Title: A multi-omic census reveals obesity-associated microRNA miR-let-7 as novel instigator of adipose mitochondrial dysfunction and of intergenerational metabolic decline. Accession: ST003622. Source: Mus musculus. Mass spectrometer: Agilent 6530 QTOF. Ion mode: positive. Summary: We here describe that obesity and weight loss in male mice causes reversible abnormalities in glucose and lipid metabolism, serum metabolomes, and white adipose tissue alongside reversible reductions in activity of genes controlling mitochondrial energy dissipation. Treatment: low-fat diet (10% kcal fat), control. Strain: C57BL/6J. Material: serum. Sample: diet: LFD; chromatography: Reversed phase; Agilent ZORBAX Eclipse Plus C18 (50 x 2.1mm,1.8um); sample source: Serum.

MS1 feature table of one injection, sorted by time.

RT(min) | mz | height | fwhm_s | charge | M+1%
7.25 | 257.302 | 1.0e3 | 10 | - | -
7.26 | 406.279 | 1.9e3 | 2 | - | -
7.26 | 743.419 | 9.9e2 | 2 | 1 | 64
7.26 | 129.018 | 9.4e2 | 2 | - | -
7.26 | 766.534 | 7.7e2 | 16 | - | -
7.26 | 103.129 | 7.1e2 | 3 | - | -
7.26 | 400.187 | 2.4e3 | 3 | - | -
7.26 | 401.287 | 2.0e3 | 2 | - | -
7.26 | 259.155 | 2.0e3 | 3 | - | -
7.26 | 308.280 | 1.8e3 | 3 | 1 | 27
7.26 | 294.180 | 8.0e2 | 11 | - | -
7.27 | 396.332 | 2.2e3 | 3 | - | -
7.27 | 391.285 | 1.0e3 | 2 | - | -
7.27 | 158.967 | 9.4e2 | 5 | - | -
7.27 | 229.276 | 7.4e2 | 2 | - | -
7.28 | 256.300 | 3.5e3 | 37 | - | -
7.28 | 357.263 | 2.2e3 | 3 | - | -
7.28 | 352.318 | 2.0e3 | 2 | - | -
7.28 | 663.448 | 7.8e2 | 3 | - | -
7.28 | 407.204 | 7.6e2 | 13 | - | -
7.28 | 261.134 | 8.9e2 | 6 | - | -
7.28 | 281.172 | 8.7e2 | 4 | - | -
7.28 | 360.338 | 7.6e2 | 8 | - | -
7.28 | 267.175 | 7.0e2 | 7 | - | -
7.29 | 122.092 | 1.6e3 | 10 | - | -
7.29 | 291.256 | 9.9e2 | 2 | - | -
7.29 | 173.078 | 7.0e2 | 8 | - | -
7.29 | 184.986 | 2.8e3 | 3 | - | -
7.29 | 227.126 | 2.6e3 | 9 | - | -
7.29 | 100.156 | 1.8e3 | 19 | - | -
7.29 | 114.068 | 1.5e3 | 39 | - | -
7.29 | 147.078 | 1.4e3 | 5 | - | -
7.29 | 143.959 | 1.1e3 | 4 | - | -
7.29 | 118.086 | 9.6e2 | 3 | - | -
7.29 | 158.153 | 8.9e2 | 16 | - | -
7.30 | 217.107 | 1.6e3 | 6 | - | -
7.30 | 100.184 | 9.9e2 | 6 | - | -
7.30 | 99.970 | 7.4e2 | 8 | - | -
7.30 | 352.334 | 1.2e3 | 3 | - | -
7.30 | 415.303 | 1.2e3 | 2 | - | -
7.30 | 90.935 | 7.3e2 | 8 | - | -
7.31 | 205.088 | 3.6e3 | 3 | 1 | 23
7.31 | 410.348 | 1.3e3 | 3 | - | -
7.31 | 150.027 | 1.1e3 | 3 | - | -
7.31 | 301.143 | 1.1e3 | 3 | - | -
7.31 | 501.160 | 9.1e2 | 5 | - | -
7.31 | 195.125 | 7.3e2 | 9 | - | -
7.31 | 205.086 | 3.6e3 | 3 | 1 | 23
7.31 | 304.300 | 7.9e2 | 7 | - | -
7.31 | 271.155 | 7.3e2 | 11 | - | -
7.32 | 65.019 | 8.1e2 | 9 | - | -
7.32 | 722.502 | 7.3e2 | 14 | - | -
7.32 | 335.219 | 7.1e2 | 2 | - | -
7.32 | 366.322 | 1.2e3 | 4 | - | -
7.32 | 663.455 | 8.6e2 | 11 | - | -
7.32 | 391.278 | 7.8e2 | 2 | - | -
7.32 | 426.307 | 7.5e2 | 4 | - | -
7.32 | 501.167 | 7.2e2 | 2 | - | -
7.33 | 371.279 | 1.3e3 | 3 | - | -
7.34 | 147.078 | 8.6e2 | 6 | - | -
7.35 | 327.379 | 2.8e3 | 3 | - | -
7.35 | 352.338 | 1.3e3 | 15 | - | -
7.35 | 145.114 | 1.1e3 | 3 | - | -
7.35 | 417.299 | 1.4e3 | 11 | - | -
7.36 | 294.176 | 9.1e2 | 3 | - | -
7.36 | 158.961 | 9.0e2 | 2 | - | -
7.36 | 430.912 | 7.8e2 | 11 | - | -
7.36 | 107.967 | 7.6e2 | 1 | - | -
7.36 | 100.156 | 1.4e3 | 19 | - | -
7.36 | 339.268 | 9.4e2 | 5 | - | -
7.36 | 128.151 | 9.1e2 | 5 | - | -
7.36 | 276.164 | 7.5e2 | 3 | - | -
7.37 | 485.191 | 1.3e3 | 17 | 1 | 37
7.37 | 480.241 | 1.2e3 | 4 | - | -
7.37 | 997.687 | 7.2e2 | 5 | - | -
7.37 | 447.346 | 1.7e3 | 17 | 1 | 31
7.37 | 860.608 | 1.6e3 | 7 | 1 | 41
7.37 | 297.241 | 7.1e2 | 4 | - | -
7.38 | 901.420 | 2.4e3 | 5 | 1 | 56
7.38 | 158.964 | 1.1e3 | 17 | - | -
7.38 | 441.533 | 7.4e2 | 3 | - | -
7.39 | 293.176 | 3.5e3 | 7 | - | -
7.39 | 896.465 | 1.4e3 | 6 | 1 | 52
7.39 | 917.397 | 1.2e3 | 7 | 1 | 62
7.39 | 276.169 | 1.2e3 | 8 | - | -
7.39 | 978.613 | 1.0e3 | 4 | 1 | 64
7.39 | 150.027 | 8.4e2 | 7 | - | -
7.40 | 457.274 | 3.8e3 | 32 | 1 | 39
7.40 | 426.319 | 9.0e2 | 6 | - | -
7.40 | 257.305 | 7.2e2 | 3 | - | -
7.40 | 722.500 | 1.2e3 | 3 | - | -
7.40 | 894.494 | 7.2e2 | 8 | - | -
7.40 | 279.162 | 7.0e2 | 3 | - | -
7.41 | 859.605 | 3.3e3 | 24 | 1 | 66
7.41 | 319.227 | 1.0e3 | 4 | - | -
7.41 | 228.269 | 3.3e3 | 45 | - | -
7.41 | 480.234 | 1.2e3 | 8 | - | -
7.41 | 103.131 | 1.1e3 | 23 | - | -
7.41 | 410.349 | 7.5e2 | 5 | - | -
7.42 | 383.200 | 1.1e3 | 7 | - | -
7.42 | 362.925 | 8.2e2 | 4 | - | -
7.43 | 340.360 | 1.5e3 | 13 | - | -
7.43 | 455.305 | 9.6e2 | 5 | - | -
7.43 | 391.282 | 8.7e2 | 4 | - | -
7.43 | 270.245 | 7.7e2 | 3 | - | -
7.43 | 167.033 | 7.6e2 | 21 | - | -
7.44 | 369.125 | 2.2e3 | 3 | 1 | 29
7.44 | 860.600 | 2.1e3 | 2 | - | -
7.44 | 898.603 | 1.0e3 | 4 | - | -
7.44 | 339.272 | 7.6e2 | 3 | - | -
7.44 | 293.174 | 3.7e3 | 12 | - | -
7.45 | 327.378 | 3.0e3 | 3 | 1 | 18
7.45 | 443.300 | 2.0e3 | 5 | - | -
7.45 | 663.448 | 1.1e3 | 6 | - | -
7.45 | 997.685 | 8.0e2 | 5 | 1 | 66
7.45 | 544.339 | 7.5e2 | 7 | - | -
7.46 | 275.162 | 4.1e3 | 3 | - | -
7.46 | 854.579 | 3.7e3 | 4 | 1 | 54
7.46 | 522.355 | 1.6e3 | 10 | - | -
7.46 | 340.355 | 1.8e3 | 3 | - | -
7.47 | 257.304 | 7.7e2 | 2 | - | -
7.48 | 815.512 | 3.0e3 | 3 | 1 | 39
7.48 | 831.487 | 1.5e3 | 4 | - | -
7.48 | 399.267 | 1.3e3 | 1 | - | -
7.48 | 895.488 | 9.4e2 | 4 | - | -
7.48 | 150.029 | 8.2e2 | 3 | - | -
7.48 | 405.302 | 7.1e2 | 2 | - | -
7.49 | 899.445 | 2.4e3 | 3 | - | -
7.49 | 182.191 | 1.1e3 | 18 | - | -
7.50 | 771.487 | 3.4e3 | 4 | 1 | 46
7.50 | 443.306 | 1.9e3 | 2 | - | -
7.50 | 787.461 | 1.8e3 | 5 | 1 | 52
7.50 | 812.569 | 1.0e3 | 5 | - | -
7.50 | 483.247 | 1.2e3 | 2 | - | -
7.50 | 121.170 | 7.3e2 | 5 | - | -
7.51 | 122.094 | 1.4e3 | 23 | - | -
7.51 | 455.298 | 9.2e2 | 2 | - | -
7.51 | 261.132 | 9.1e2 | 5 | - | -
7.51 | 769.536 | 7.8e2 | 5 | - | -
7.51 | 743.431 | 1.6e3 | 4 | - | -
7.51 | 379.263 | 8.2e2 | 14 | - | -
7.51 | 341.358 | 7.9e2 | 2 | - | -
7.51 | 100.183 | 7.7e2 | 16 | - | -
7.52 | 727.458 | 3.4e3 | 4 | 1 | 43
7.52 | 184.985 | 1.3e3 | 28 | - | -
7.52 | 200.236 | 7.6e2 | 5 | - | -
7.52 | 860.600 | 2.1e3 | 7 | 1 | 41
7.52 | 699.403 | 1.2e3 | 2 | 1 | 50
7.52 | 501.161 | 9.1e2 | 5 | - | -
7.52 | 242.924 | 7.6e2 | 4 | - | -
7.53 | 276.170 | 1.3e3 | 5 | - | -
7.53 | 683.430 | 2.7e3 | 4 | 1 | 35
7.53 | 341.285 | 1.6e3 | 12 | - | -
7.53 | 430.912 | 7.9e2 | 10 | - | -
7.54 | 472.327 | 1.1e3 | 3 | - | -
7.54 | 150.026 | 8.7e2 | 5 | - | -
7.54 | 362.923 | 7.9e2 | 5 | - | -
7.55 | 340.359 | 1.8e3 | 15 | - | -
7.55 | 443.307 | 1.5e3 | 6 | - | -
7.55 | 477.283 | 8.3e2 | 1 | - | -
7.55 | 405.292 | 8.7e2 | 6 | - | -
7.55 | 815.522 | 7.1e2 | 2 | - | -
7.56 | 228.270 | 3.1e3 | 3 | - | -
7.56 | 426.219 | 2.9e3 | 2 | - | -
7.56 | 635.450 | 2.7e3 | 4 | 1 | 29
7.56 | 639.409 | 2.1e3 | 4 | - | -
7.56 | 663.454 | 1.1e3 | 18 | - | -
7.56 | 294.178 | 9.7e2 | 5 | - | -
7.56 | 899.445 | 3.4e3 | 4 | - | -
7.56 | 441.193 | 2.5e3 | 2 | - | -
7.56 | 894.488 | 2.1e3 | 7 | - | -
7.56 | 915.409 | 1.7e3 | 5 | 1 | 58
7.56 | 428.294 | 1.5e3 | 2 | - | -
7.56 | 455.305 | 1.1e3 | 26 | - | -
7.56 | 425.358 | 1.0e3 | 4 | - | -
7.57 | 100.157 | 1.4e3 | 3 | - | -
7.57 | 135.001 | 7.7e2 | 10 | - | -
7.57 | 457.274 | 4.1e3 | 6 | - | -
7.57 | 901.443 | 9.9e2 | 2 | - | -
7.58 | 546.400 | 3.9e3 | 3 | 1 | 45
7.58 | 551.354 | 1.6e3 | 4 | - | -
7.58 | 595.381 | 1.5e3 | 4 | - | -
7.58 | 1036.646 | 7.3e2 | 5 | - | -
7.58 | 263.074 | 7.1e2 | 7 | - | -
7.58 | 360.339 | 7.0e2 | 4 | - | -
7.59 | 480.240 | 1.3e3 | 9 | - | -
7.59 | 508.326 | 7.4e2 | 3 | - | -
7.60 | 228.267 | 3.6e3 | 12 | - | -
7.60 | 502.373 | 3.4e3 | 3 | - | -
7.60 | 417.296 | 1.4e3 | 23 | - | -
7.60 | 147.983 | 1.0e3 | 9 | - | -
7.60 | 414.317 | 3.0e3 | 3 | - | -
7.60 | 458.342 | 3.0e3 | 3 | 1 | 33
7.60 | 375.252 | 2.2e3 | 3 | 1 | 37
7.60 | 507.330 | 2.0e3 | 3 | - | -
7.60 | 342.373 | 1.5e3 | 9 | - | -
7.60 | 501.168 | 8.3e2 | 4 | - | -
7.60 | 435.250 | 8.2e2 | 2 | - | -
7.60 | 426.308 | 8.0e2 | 2 | - | -
7.60 | 552.356 | 7.6e2 | 2 | - | -
7.61 | 414.324 | 2.5e3 | 2 | - | -
7.61 | 463.305 | 2.3e3 | 3 | - | -
7.61 | 370.294 | 1.7e3 | 3 | - | -
7.61 | 415.314 | 1.1e3 | 3 | - | -
7.61 | 391.221 | 9.1e2 | 3 | - | -
7.61 | 227.124 | 1.7e3 | 28 | - | -
7.61 | 383.200 | 7.8e2 | 4 | - | -
7.61 | 150.025 | 7.6e2 | 5 | - | -
7.62 | 323.126 | 1.1e3 | 4 | - | -
7.62 | 273.166 | 8.1e2 | 6 | - | -
7.63 | 458.275 | 1.3e3 | 7 | - | -
7.63 | 352.340 | 8.1e2 | 11 | - | -
7.64 | 130.159 | 4.0e3 | 67 | - | -
7.64 | 385.293 | 7.8e2 | 4 | - | -
7.64 | 341.357 | 7.4e2 | 4 | - | -
7.65 | 844.512 | 1.1e3 | 2 | 1 | 48
7.65 | 399.209 | 9.1e2 | 5 | - | -
7.66 | 406.202 | 1.5e3 | 19 | 1 | 37
7.66 | 664.449 | 7.6e2 | 17 | - | -
7.66 | 228.266 | 3.6e3 | 2 | - | -
7.66 | 800.486 | 9.6e2 | 5 | 1 | 72
7.67 | 256.300 | 3.9e3 | 28 | - | -
7.67 | 448.350 | 7.1e2 | 2 | - | -
7.67 | 663.449 | 1.1e3 | 6 | - | -
7.67 | 480.238 | 8.9e2 | 2 | - | -
7.67 | 339.272 | 8.7e2 | 6 | - | -
7.67 | 124.086 | 8.5e2 | 10 | - | -
7.67 | 723.512 | 7.3e2 | 2 | - | -
7.67 | 997.688 | 7.2e2 | 9 | - | -
7.68 | 546.402 | 9.5e2 | 2 | - | -
7.68 | 426.310 | 8.1e2 | 3 | - | -
7.68 | 135.002 | 7.8e2 | 10 | - | -
7.68 | 383.203 | 7.6e2 | 11 | - | -
7.68 | 360.341 | 7.6e2 | 7 | - | -
7.68 | 434.336 | 1.6e3 | 2 | - | -
7.68 | 485.196 | 1.3e3 | 6 | - | -
7.68 | 261.133 | 8.8e2 | 4 | - | -
7.68 | 430.916 | 8.3e2 | 3 | - | -
7.68 | 590.422 | 7.7e2 | 10 | - | -
7.68 | 391.287 | 7.6e2 | 2 | - | -
7.69 | 756.463 | 1.1e3 | 3 | 1 | 45
7.69 | 276.167 | 1.1e3 | 16 | - | -
7.69 | 399.215 | 1.0e3 | 3 | - | -
7.69 | 712.432 | 7.1e2 | 6 | - | -
7.70 | 217.106 | 1.2e3 | 5 | - | -
7.71 | 293.173 | 4.1e3 | 9 | - | -
7.71 | 406.204 | 1.6e3 | 4 | - | -
7.71 | 121.137 | 1.1e3 | 3 | - | -
7.72 | 859.600 | 4.2e3 | 24 | - | -
7.72 | 634.448 | 9.8e2 | 4 | - | -
7.72 | 147.985 | 9.2e2 | 8 | - | -
7.72 | 257.303 | 8.9e2 | 16 | - | -
7.72 | 391.281 | 8.5e2 | 3 | - | -
7.72 | 546.396 | 7.3e2 | 2 | - | -
7.73 | 228.269 | 3.2e3 | 4 | - | -
7.73 | 896.483 | 9.2e2 | 5 | - | -
7.73 | 668.414 | 8.2e2 | 2 | - | -
7.74 | 915.413 | 3.5e3 | 6 | 1 | 53
7.74 | 434.331 | 2.0e3 | 17 | - | -
7.74 | 443.301 | 2.0e3 | 12 | 1 | 19
7.74 | 121.170 | 7.1e2 | 3 | - | -
7.75 | 722.504 | 1.4e3 | 14 | - | -
7.75 | 167.033 | 7.5e2 | 2 | - | -
7.76 | 459.265 | 7.5e2 | 2 | - | -
7.77 | 121.139 | 1.2e3 | 6 | - | -
7.78 | 943.975 | 1.2e3 | 2 | - | -
7.78 | 501.158 | 8.4e2 | 4 | - | -
7.78 | 998.689 | 7.8e2 | 4 | - | -
7.79 | 293.172 | 3.8e3 | 4 | - | -
7.79 | 256.298 | 3.5e3 | 8 | - | -
7.79 | 228.267 | 3.2e3 | 4 | 1 | 24
7.79 | 226.951 | 2.7e3 | 37 | - | -
7.79 | 182.190 | 1.1e3 | 25 | - | -
7.79 | 501.166 | 9.2e2 | 11 | - | -
7.79 | 997.687 | 7.3e2 | 12 | - | -
7.79 | 861.601 | 8.4e2 | 3 | - | -
7.79 | 498.894 | 7.4e2 | 4 | - | -
7.80 | 251.043 | 2.8e3 | 2 | - | -
7.80 | 340.354 | 1.6e3 | 4 | - | -
7.80 | 406.203 | 1.5e3 | 7 | - | -
7.80 | 217.103 | 1.4e3 | 12 | - | -
7.80 | 128.148 | 9.7e2 | 6 | - | -
7.80 | 229.272 | 9.3e2 | 20 | - | -
7.80 | 810.551 | 8.9e2 | 22 | - | -
7.80 | 430.909 | 8.4e2 | 4 | - | -
7.80 | 634.444 | 7.3e2 | 8 | - | -
7.80 | 471.263 | 7.2e2 | 3 | - | -
7.81 | 458.271 | 1.2e3 | 4 | - | -
7.81 | 915.417 | 9.7e2 | 3 | - | -
7.81 | 158.961 | 9.1e2 | 3 | - | -
7.81 | 294.177 | 8.6e2 | 3 | - | -
7.81 | 257.301 | 8.0e2 | 13 | - | -
7.82 | 480.230 | 1.1e3 | 8 | - | -
7.82 | 327.380 | 3.3e3 | 20 | - | -
7.82 | 64.081 | 1.1e3 | 37 | - | -
7.82 | 405.298 | 8.1e2 | 2 | - | -
7.83 | 90.977 | 2.8e3 | 50 | - | -
7.83 | 100.158 | 1.2e3 | 3 | - | -
7.83 | 362.926 | 8.8e2 | 14 | - | -
7.84 | 145.079 | 1.4e3 | 5 | - | -
7.84 | 114.066 | 1.2e3 | 11 | - | -
7.84 | 391.282 | 1.0e3 | 7 | - | -
7.84 | 342.369 | 1.5e3 | 15 | - | -
7.84 | 469.387 | 9.1e2 | 5 | - | -
7.84 | 471.275 | 8.0e2 | 7 | - | -
7.84 | 273.166 | 7.6e2 | 1 | - | -
7.85 | 341.266 | 1.7e3 | 6 | - | -
7.85 | 363.305 | 1.0e3 | 2 | - | -
7.85 | 195.121 | 7.7e2 | 5 | - | -
7.86 | 429.314 | 2.2e3 | 4 | - | -
7.86 | 352.332 | 8.4e2 | 2 | - | -
7.87 | 327.378 | 3.2e3 | 6 | - | -
7.87 | 448.343 | 9.1e2 | 2 | - | -
7.87 | 114.064 | 1.1e3 | 2 | - | -
7.87 | 425.358 | 9.8e2 | 2 | - | -
7.87 | 685.434 | 9.6e2 | 33 | - | -
7.88 | 861.604 | 9.5e2 | 12 | - | -
7.88 | 381.338 | 8.0e2 | 7 | - | -
7.88 | 331.207 | 7.6e2 | 3 | - | -
7.88 | 121.168 | 7.2e2 | 9 | - | -
7.88 | 178.119 | 6.9e2 | 9 | - | -
7.88 | 293.172 | 3.9e3 | 5 | - | -
7.88 | 923.002 | 1.4e3 | 5 | - | -
7.88 | 103.131 | 8.9e2 | 24 | - | -
7.89 | 145.982 | 1.7e3 | 2 | - | -
7.89 | 436.188 | 1.3e3 | 2 | - | -
7.89 | 65.020 | 1.1e3 | 5 | - | -
7.89 | 360.337 | 9.0e2 | 5 | - | -
7.89 | 355.283 | 7.5e2 | 2 | - | -
7.89 | 362.919 | 7.1e2 | 4 | - | -
7.89 | 228.270 | 3.7e3 | 8 | - | -
7.89 | 385.290 | 2.9e3 | 4 | - | -
7.89 | 468.391 | 2.2e3 | 6 | - | -
7.89 | 261.133 | 9.1e2 | 7 | - | -
7.89 | 501.165 | 8.2e2 | 3 | - | -
7.90 | 380.334 | 3.2e3 | 5 | - | -
7.90 | 226.950 | 2.5e3 | 3 | - | -
7.90 | 688.508 | 1.3e3 | 3 | - | -
7.90 | 294.177 | 1.1e3 | 4 | - | -
7.90 | 425.351 | 9.0e2 | 3 | - | -
7.90 | 422.327 | 1.9e3 | 3 | - | -
7.90 | 406.201 | 1.5e3 | 5 | 1 | 32
7.90 | 688.520 | 1.4e3 | 3 | 1 | 51
7.90 | 342.372 | 1.2e3 | 5 | - | -
7.91 | 480.231 | 1.0e3 | 3 | - | -
7.91 | 107.966 | 7.5e2 | 11 | - | -
7.92 | 413.238 | 1.1e3 | 3 | - | -
7.92 | 341.360 | 7.0e2 | 5 | - | -
7.92 | 644.493 | 1.9e3 | 3 | - | -
7.92 | 227.125 | 1.4e3 | 5 | - | -
7.92 | 430.916 | 8.0e2 | 3 | - | -
7.93 | 145.984 | 1.7e3 | 7 | - | -
7.93 | 430.909 | 9.4e2 | 3 | - | -
7.93 | 859.607 | 3.9e3 | 5 | - | -
7.93 | 943.984 | 1.6e3 | 14 | 1 | 28
7.93 | 217.106 | 1.3e3 | 5 | - | -
7.94 | 273.223 | 1.8e3 | 4 | - | -
7.94 | 122.093 | 1.4e3 | 13 | - | -
7.94 | 417.301 | 1.2e3 | 4 | - | -
7.94 | 605.418 | 9.7e2 | 2 | - | -
7.94 | 405.287 | 8.6e2 | 2 | - | -
7.94 | 271.152 | 7.1e2 | 6 | - | -
7.94 | 434.332 | 2.1e3 | 7 | - | -
7.94 | 158.964 | 1.3e3 | 31 | - | -
7.94 | 362.926 | 8.4e2 | 2 | - | -
7.94 | 398.230 | 8.0e2 | 4 | - | -
7.94 | 878.473 | 7.1e2 | 6 | 1 | 56
7.95 | 226.952 | 2.6e3 | 6 | - | -
7.95 | 600.466 | 2.3e3 | 4 | 1 | 37
7.95 | 228.266 | 3.8e3 | 7 | - | -
7.95 | 443.309 | 1.7e3 | 7 | - | -
7.96 | 943.987 | 1.8e3 | 23 | - | -
7.96 | 447.351 | 1.6e3 | 3 | - | -
7.96 | 923.010 | 1.3e3 | 10 | - | -
7.96 | 664.458 | 7.7e2 | 6 | - | -
7.96 | 360.344 | 7.3e2 | 4 | - | -
7.96 | 256.299 | 3.9e3 | 9 | - | -
7.97 | 556.442 | 3.1e3 | 3 | 1 | 37
7.97 | 517.370 | 8.8e2 | 2 | - | -
7.97 | 834.451 | 8.3e2 | 5 | - | -
7.98 | 427.246 | 2.4e3 | 4 | - | -
7.98 | 443.221 | 1.1e3 | 4 | - | -
7.98 | 722.507 | 1.1e3 | 3 | 1 | 48
7.98 | 790.426 | 7.9e2 | 6 | - | -
7.98 | 405.286 | 1.2e3 | 2 | - | -
7.98 | 678.478 | 9.2e2 | 6 | - | -
7.98 | 127.110 | 7.7e2 | 4 | - | -
7.99 | 350.323 | 7.0e2 | 6 | - | -
7.99 | 473.342 | 1.3e3 | 4 | - | -
7.99 | 485.199 | 1.1e3 | 2 | - | -
7.99 | 430.316 | 7.3e2 | 3 | - | -
8.00 | 429.316 | 2.8e3 | 3 | 1 | 33
8.00 | 663.448 | 1.7e3 | 3 | - | -
8.00 | 184.982 | 1.5e3 | 2 | - | -
8.00 | 445.288 | 1.5e3 | 2 | - | -
8.00 | 357.241 | 2.3e3 | 3 | - | -
8.00 | 401.269 | 1.9e3 | 3 | - | -
8.00 | 100.156 | 1.7e3 | 11 | - | -
8.00 | 489.316 | 7.9e2 | 3 | - | -
8.01 | 447.344 | 3.0e3 | 19 | 1 | 33
